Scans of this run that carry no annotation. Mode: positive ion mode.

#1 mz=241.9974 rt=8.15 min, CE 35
241.997 (63), 202.157 (33), 157.008 (32), 129.102 (100)
91.053 (29), 86.060 (43)

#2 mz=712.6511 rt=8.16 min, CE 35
674.206 (4), 615.756 (4), 610.954 (5), 458.773 (5)
447.817 (5), 376.807 (6), 374.811 (6), 292.847 (63)
290.849 (84), 263.805 (5), 208.885 (38), 206.887 (85)
130.139 (5), 124.923 (26), 122.925 (100), 111.118 (4)

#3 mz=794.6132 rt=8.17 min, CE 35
458.769 (24), 374.809 (8), 290.846 (100), 206.885 (68)
122.924 (60)

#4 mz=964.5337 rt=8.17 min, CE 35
690.177 (14), 660.356 (14), 604.304 (16), 567.001 (14)
544.729 (28), 542.732 (21), 460.768 (58), 458.769 (43)
391.700 (13), 376.806 (13), 292.844 (43), 290.846 (100)
251.973 (13), 208.884 (13), 206.885 (92), 168.832 (11)
151.076 (13), 124.922 (17), 124.889 (10), 122.924 (84)
101.026 (9)

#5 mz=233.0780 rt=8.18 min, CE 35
209.345 (18), 173.461 (100), 111.792 (15), 103.743 (18)
103.108 (16), 93.016 (20), 84.494 (17), 82.575 (16)
73.032 (17), 61.169 (17)

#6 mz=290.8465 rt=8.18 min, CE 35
122.924 (100)

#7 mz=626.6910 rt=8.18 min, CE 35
290.846 (70), 206.885 (68), 122.924 (100), 89.059 (5)

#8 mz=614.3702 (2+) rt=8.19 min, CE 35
1211.601 (11), 1190.779 (17), 1189.775 (73), 1090.919 (12)
693.582 (13), 614.368 (99), 606.599 (12), 482.285 (11)
412.864 (12), 359.045 (10), 342.802 (12), 263.334 (10)
261.194 (12), 255.179 (11), 233.094 (13), 227.569 (9)
216.214 (9), 173.460 (100), 173.451 (20), 169.533 (10)
138.296 (8)

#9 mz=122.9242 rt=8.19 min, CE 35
119.768 (82), 104.244 (83), 99.740 (100), 81.392 (84)
63.528 (85), 62.502 (83), 60.255 (87), 54.676 (90)

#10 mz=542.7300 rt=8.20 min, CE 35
290.846 (32), 206.885 (60), 122.924 (100)

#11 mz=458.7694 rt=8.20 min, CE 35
206.885 (49), 154.945 (4), 122.924 (100)

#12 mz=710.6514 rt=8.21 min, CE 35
346.173 (13), 290.849 (97), 234.795 (14), 206.887 (66)
122.925 (100), 115.003 (15)

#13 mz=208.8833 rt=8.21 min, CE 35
196.297 (35), 176.741 (34), 173.459 (100), 147.381 (45)
147.373 (65), 147.364 (81), 147.355 (68), 147.345 (69)
147.327 (37), 121.460 (34), 120.741 (39), 108.304 (35)
100.900 (32), 74.724 (36), 73.864 (38), 69.897 (36)
65.868 (35), 56.326 (35), 54.947 (36)

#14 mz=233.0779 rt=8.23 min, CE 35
227.396 (26), 222.059 (27), 176.957 (25), 173.462 (100)
173.455 (35), 94.836 (25), 53.315 (25), 53.043 (25)

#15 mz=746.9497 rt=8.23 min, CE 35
746.950 (100), 680.123 (14), 357.408 (12), 354.807 (13)
335.669 (12), 291.276 (11), 224.117 (12), 166.915 (12)
164.136 (10), 136.021 (8), 133.085 (9), 123.077 (8)
119.996 (8), 106.894 (7), 102.003 (8), 87.907 (6)

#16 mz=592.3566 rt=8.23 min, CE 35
592.354 (95), 393.236 (75), 310.824 (67), 244.247 (65)
198.889 (73), 139.033 (60), 136.150 (67), 89.059 (100)
85.986 (72)

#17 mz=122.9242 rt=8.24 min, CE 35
118.764 (80), 118.626 (80), 106.720 (96), 98.380 (100)
91.467 (80), 75.088 (83), 54.824 (94), 51.242 (89)

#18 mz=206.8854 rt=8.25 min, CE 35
204.556 (19), 197.514 (18), 173.458 (100), 166.901 (17)
141.505 (16), 136.690 (18), 96.339 (18), 74.391 (17)
74.102 (16), 58.575 (17), 57.577 (16)

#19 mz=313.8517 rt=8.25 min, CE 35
298.113 (92), 275.986 (89), 244.924 (98), 221.077 (86)
155.083 (94), 120.127 (100), 71.996 (84)

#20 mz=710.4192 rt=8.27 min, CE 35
710.421 (100), 584.636 (54), 332.835 (54), 279.741 (61)
274.730 (57), 273.262 (63), 251.898 (56), 147.176 (56)
89.060 (86), 87.044 (98), 83.999 (57)

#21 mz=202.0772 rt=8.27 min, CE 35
202.077 (100), 180.940 (3), 180.063 (4), 161.199 (4)
102.091 (5)

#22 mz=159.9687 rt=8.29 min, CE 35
104.117 (56), 104.044 (48), 93.036 (100), 75.049 (49)
72.080 (71), 59.049 (67), 53.950 (50)

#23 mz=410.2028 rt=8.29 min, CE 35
370.408 (65), 323.938 (62), 296.122 (89), 205.894 (56)
155.873 (51), 129.101 (86), 126.054 (73), 115.086 (95)
98.060 (100), 72.045 (55), 70.065 (83), 67.086 (54)
65.998 (51)

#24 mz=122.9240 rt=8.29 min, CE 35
107.918 (46), 96.136 (47), 95.349 (50), 88.280 (46)
86.595 (52), 80.817 (50), 80.049 (100), 77.448 (51)
60.703 (54), 58.337 (51), 56.230 (53), 54.649 (45)
50.458 (48)

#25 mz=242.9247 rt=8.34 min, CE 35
184.115 (100), 183.112 (48), 128.081 (53), 115.034 (39)
97.053 (33), 84.095 (40), 68.056 (37), 59.057 (38)

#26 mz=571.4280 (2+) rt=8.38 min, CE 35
752.887 (55), 612.311 (50), 303.251 (49), 301.929 (47)
289.657 (44), 173.462 (92), 147.384 (43), 147.373 (53)
147.364 (100), 147.355 (88), 147.346 (73), 138.586 (40)
133.085 (76), 131.802 (39), 127.793 (31), 126.421 (38)
115.163 (30)

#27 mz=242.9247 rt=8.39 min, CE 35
173.464 (87), 173.457 (100), 173.108 (48), 128.081 (56)
117.751 (44), 100.574 (46), 88.736 (50), 71.813 (49)
68.369 (48), 57.621 (55)

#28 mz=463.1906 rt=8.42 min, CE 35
463.191 (100), 361.147 (7), 298.871 (4), 265.127 (7)

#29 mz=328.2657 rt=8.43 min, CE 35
304.228 (26), 133.085 (39), 117.073 (32), 98.983 (55)
93.036 (100), 89.059 (33), 75.026 (28)

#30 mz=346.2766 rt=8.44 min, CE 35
304.230 (86), 299.145 (24), 210.937 (20), 184.882 (32)
161.148 (22), 93.036 (100), 66.902 (21)

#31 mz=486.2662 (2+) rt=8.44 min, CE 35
966.820 (50), 924.096 (36), 643.166 (38), 608.942 (38)
584.453 (33), 530.037 (38), 480.142 (31), 424.181 (52)
367.160 (100), 325.112 (29), 296.123 (69), 255.045 (32)
243.145 (33), 242.462 (31), 187.130 (27), 181.146 (29)
173.459 (48), 133.414 (27), 131.499 (22), 120.877 (20)
117.509 (21), 103.996 (17)

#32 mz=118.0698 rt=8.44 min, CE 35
59.073 (68), 58.065 (100)

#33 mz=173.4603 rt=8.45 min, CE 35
173.457 (54), 147.376 (39), 147.367 (42), 147.357 (100)
147.348 (54), 147.339 (48), 147.330 (29), 147.060 (31)
125.129 (31), 111.782 (29), 70.430 (33), 58.666 (31)

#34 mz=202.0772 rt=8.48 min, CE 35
202.077 (100), 183.929 (3), 144.062 (3), 69.907 (3)

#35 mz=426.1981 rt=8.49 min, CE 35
254.113 (82), 183.075 (78), 86.916 (27), 70.065 (100)
67.957 (29)

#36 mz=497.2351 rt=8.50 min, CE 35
497.234 (100), 491.358 (42), 301.903 (38), 254.111 (40)
247.733 (33), 247.102 (43), 86.068 (36)

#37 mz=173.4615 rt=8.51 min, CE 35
138.899 (93), 130.889 (100), 108.963 (90), 71.936 (99)

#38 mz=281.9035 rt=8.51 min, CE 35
240.889 (100), 220.175 (99), 127.142 (91), 70.104 (86)

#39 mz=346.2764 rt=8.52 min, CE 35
323.060 (44), 304.229 (100), 266.261 (34), 261.275 (33)
245.861 (44), 186.204 (35), 153.857 (32), 127.914 (33)
93.036 (98), 84.082 (35), 75.026 (73)

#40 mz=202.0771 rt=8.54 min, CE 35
202.077 (100), 173.461 (13), 165.419 (3), 120.368 (3)
103.251 (4), 83.160 (4), 77.753 (3), 75.306 (4)
63.177 (3), 62.850 (3), 53.031 (3)

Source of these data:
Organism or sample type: Homo sapiens
Acquired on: Obitrap ID-X Tribrid
Sample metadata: clinical group: deceased body donor; material: tibial bone; decomposition stage: Fresh; time: 2-10 days (fresh, pre-placement); method: HILIC, positive ESI, metabolomics
Study: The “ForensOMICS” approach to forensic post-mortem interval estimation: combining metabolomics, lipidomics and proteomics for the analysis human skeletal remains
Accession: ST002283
